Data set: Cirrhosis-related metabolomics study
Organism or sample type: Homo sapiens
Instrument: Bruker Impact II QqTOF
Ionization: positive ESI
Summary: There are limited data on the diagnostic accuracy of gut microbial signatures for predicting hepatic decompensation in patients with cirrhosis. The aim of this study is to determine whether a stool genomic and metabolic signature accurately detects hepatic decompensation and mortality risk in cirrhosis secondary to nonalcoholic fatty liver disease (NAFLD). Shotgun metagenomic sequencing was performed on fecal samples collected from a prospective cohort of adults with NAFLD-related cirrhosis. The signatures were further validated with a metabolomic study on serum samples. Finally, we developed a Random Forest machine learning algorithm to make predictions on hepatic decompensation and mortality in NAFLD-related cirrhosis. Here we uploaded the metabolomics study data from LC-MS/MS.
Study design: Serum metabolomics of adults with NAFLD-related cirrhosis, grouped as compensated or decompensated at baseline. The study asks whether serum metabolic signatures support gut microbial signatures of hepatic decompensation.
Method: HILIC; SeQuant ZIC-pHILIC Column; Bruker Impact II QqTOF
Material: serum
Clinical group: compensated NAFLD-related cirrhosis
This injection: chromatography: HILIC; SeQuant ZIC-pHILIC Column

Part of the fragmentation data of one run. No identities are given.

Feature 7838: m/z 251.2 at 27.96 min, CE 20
250.2 100

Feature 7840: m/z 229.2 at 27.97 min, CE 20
67.1 33
69.1 23
81.1 52
83.1 32
95.1 100
96.1 14
97.1 28
107.1 10
109.1 42
123.1 14
133.1 12
175.2 22

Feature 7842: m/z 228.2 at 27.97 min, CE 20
67.1 34
69.1 30
81.1 47
83.1 40
95.1 100
97.1 28
109.1 60
175.2 26
193.2 13

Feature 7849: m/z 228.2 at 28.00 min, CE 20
67.1 35
69.1 27
81.1 62
83.1 27
95.1 100
97.1 20
109.1 58
175.2 23

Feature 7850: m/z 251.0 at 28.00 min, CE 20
250.2 100

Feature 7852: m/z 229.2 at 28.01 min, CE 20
67.1 39
69.1 24
81.1 43
83.1 27
95.1 100
96.1 11
97.1 27
109.1 52
175.2 30
211.2 11

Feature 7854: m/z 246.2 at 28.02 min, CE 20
246.2 100

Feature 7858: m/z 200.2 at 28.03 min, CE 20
81.1 93
95.1 100

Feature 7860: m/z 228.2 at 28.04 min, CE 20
67.1 31
69.1 28
81.1 45
83.1 36
95.1 100
96.1 12
97.1 25
109.1 44
133.1 12
175.2 28
193.2 16

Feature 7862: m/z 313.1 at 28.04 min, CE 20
91.1 100

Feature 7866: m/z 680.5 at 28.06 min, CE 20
607.4 20
663.5 100
664.5 46

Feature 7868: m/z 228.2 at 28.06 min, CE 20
67.1 36
69.1 22
71.1 11
81.1 52
83.1 39
95.1 100
96.1 10
97.1 20
109.1 58
111.1 18
123.1 12
133.1 12
175.2 23
193.2 13

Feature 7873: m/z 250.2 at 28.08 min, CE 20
250.2 100

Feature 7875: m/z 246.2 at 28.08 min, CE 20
88.1 35
246.2 100

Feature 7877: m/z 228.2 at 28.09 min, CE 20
67.1 40
69.1 26
81.1 45
83.1 26
95.1 100
96.1 14
97.1 19
109.1 63
123.1 11
175.2 29
193.2 17

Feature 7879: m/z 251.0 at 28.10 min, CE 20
250.2 100

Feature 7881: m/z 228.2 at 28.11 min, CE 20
67.1 32
69.1 21
81.1 54
83.1 41
95.1 100
97.1 18
109.1 67
175.2 24
193.2 18

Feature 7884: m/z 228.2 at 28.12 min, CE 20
67.1 38
69.1 24
81.1 38
83.1 30
95.1 100
97.1 18
109.1 54
123.1 10
175.2 23

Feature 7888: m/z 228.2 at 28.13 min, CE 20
67.1 26
69.1 27
81.1 40
83.1 36
93.1 13
95.1 100
97.1 27
109.1 50
123.1 16
175.2 24
193.2 12

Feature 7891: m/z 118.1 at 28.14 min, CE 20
118.1 100

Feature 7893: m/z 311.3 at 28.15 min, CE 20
91.1 100
311.2 40

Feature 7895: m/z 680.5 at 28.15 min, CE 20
663.5 100
664.5 45

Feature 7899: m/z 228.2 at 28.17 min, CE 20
67.1 33
69.1 22
81.1 57
83.1 29
93.1 12
95.1 100
97.1 16
97.1 14
109.1 38
175.2 23

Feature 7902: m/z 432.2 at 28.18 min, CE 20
119.1 100

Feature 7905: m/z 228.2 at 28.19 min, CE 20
67.1 43
69.1 23
81.1 49
83.1 38
93.1 13
95.1 100
97.1 24
109.1 44
123.1 12
175.2 22
193.2 13

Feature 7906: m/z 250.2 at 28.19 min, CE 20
250.2 100

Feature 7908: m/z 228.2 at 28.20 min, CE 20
67.1 35
69.1 21
81.1 41
83.1 29
95.1 100
96.1 12
97.1 30
109.1 45
111.1 12
175.2 23
193.2 13

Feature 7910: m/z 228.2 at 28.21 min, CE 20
67.1 30
69.1 25
81.1 43
83.1 40
95.1 100
97.1 28
109.1 64
133.1 12
175.2 25
193.2 13

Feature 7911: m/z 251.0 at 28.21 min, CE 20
250.2 100

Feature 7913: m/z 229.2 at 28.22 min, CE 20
67.1 52
69.1 31
71.1 15
81.1 53
83.1 32
85.1 14
93.1 13
95.1 100
97.1 23
105.1 14
109.1 70
175.2 25
193.2 15

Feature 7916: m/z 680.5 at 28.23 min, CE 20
607.4 20
663.5 100
664.5 41

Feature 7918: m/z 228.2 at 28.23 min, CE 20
67.1 42
69.1 40
81.1 56
83.1 41
93.1 13
95.1 100
96.1 13
97.1 20
109.1 63
175.2 26
193.2 16

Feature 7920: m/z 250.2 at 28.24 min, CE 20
250.2 100

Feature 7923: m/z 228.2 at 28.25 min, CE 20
67.1 42
69.1 21
81.1 46
83.1 26
95.1 100
97.1 25
109.1 41
111.1 11
119.1 10
123.1 10
175.2 24
193.2 13

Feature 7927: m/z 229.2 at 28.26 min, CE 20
67.1 35
69.1 20
81.1 36
83.1 35
93.1 14
95.1 100
97.1 18
109.1 41
133.1 9
175.2 25

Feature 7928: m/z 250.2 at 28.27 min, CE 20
224.0 100
250.2 99

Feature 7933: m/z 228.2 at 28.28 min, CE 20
67.1 41
69.1 19
81.1 40
83.1 30
95.1 100
97.1 21
109.1 50
123.1 12
175.2 18
193.2 11

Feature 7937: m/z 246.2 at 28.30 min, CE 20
246.2 100

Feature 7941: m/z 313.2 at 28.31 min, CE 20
91.1 100

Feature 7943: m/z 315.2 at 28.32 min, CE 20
91.1 100
315.2 96

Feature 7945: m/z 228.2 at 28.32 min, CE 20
67.1 44
69.1 14
81.1 50
83.1 23
95.1 100
97.1 24
109.1 34
175.2 25
193.2 19

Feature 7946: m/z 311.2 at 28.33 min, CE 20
91.1 59
311.2 100

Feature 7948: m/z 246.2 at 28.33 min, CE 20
246.2 100

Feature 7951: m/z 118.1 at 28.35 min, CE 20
72.1 100

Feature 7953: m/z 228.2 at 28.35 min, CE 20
67.1 52
69.1 29
81.1 48
83.1 29
95.1 100
96.1 20
97.1 31
109.1 54
133.1 16
175.2 24

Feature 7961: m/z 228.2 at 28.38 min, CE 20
67.1 42
69.1 28
81.1 59
83.1 45
95.1 100
97.1 24
109.1 68
175.2 24
193.2 16

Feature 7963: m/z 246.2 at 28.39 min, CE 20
88.1 46
246.2 100

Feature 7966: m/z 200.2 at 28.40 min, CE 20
81.1 100

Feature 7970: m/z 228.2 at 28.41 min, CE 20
67.1 45
69.1 21
81.1 64
83.1 40
93.1 19
95.1 100
97.1 23
109.1 52
175.2 22

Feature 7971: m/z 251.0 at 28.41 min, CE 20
250.2 100

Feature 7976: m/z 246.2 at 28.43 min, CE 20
88.1 34
246.2 100

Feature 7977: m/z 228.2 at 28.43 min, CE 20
67.1 29
69.1 15
81.1 38
83.1 22
95.1 100
97.1 15
107.1 12
109.1 44
175.2 17

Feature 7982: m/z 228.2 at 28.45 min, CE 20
67.1 46
69.1 19
81.1 34
83.1 37
93.1 14
95.1 100
97.1 21
109.1 53
175.2 23
193.2 14
211.2 16

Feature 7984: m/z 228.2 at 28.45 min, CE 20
67.1 42
69.1 25
81.1 47
83.1 36
95.1 100
97.1 21
109.1 60
175.2 23

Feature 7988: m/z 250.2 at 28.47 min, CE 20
224.0 100
242.0 87

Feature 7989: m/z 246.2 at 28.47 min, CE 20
88.1 36
246.2 100

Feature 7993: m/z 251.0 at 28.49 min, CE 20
224.0 100

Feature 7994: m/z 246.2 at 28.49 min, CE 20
88.1 36
246.2 100

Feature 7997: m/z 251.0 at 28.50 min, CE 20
224.0 100
242.0 82

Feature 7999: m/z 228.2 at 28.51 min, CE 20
67.1 35
69.1 23
81.1 40
83.1 33
95.1 100
97.1 22
109.1 54
175.2 19

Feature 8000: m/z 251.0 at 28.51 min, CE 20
224.0 97
242.0 100

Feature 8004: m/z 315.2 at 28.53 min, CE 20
91.1 46
315.2 100

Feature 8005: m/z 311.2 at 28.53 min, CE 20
91.1 49
311.2 100
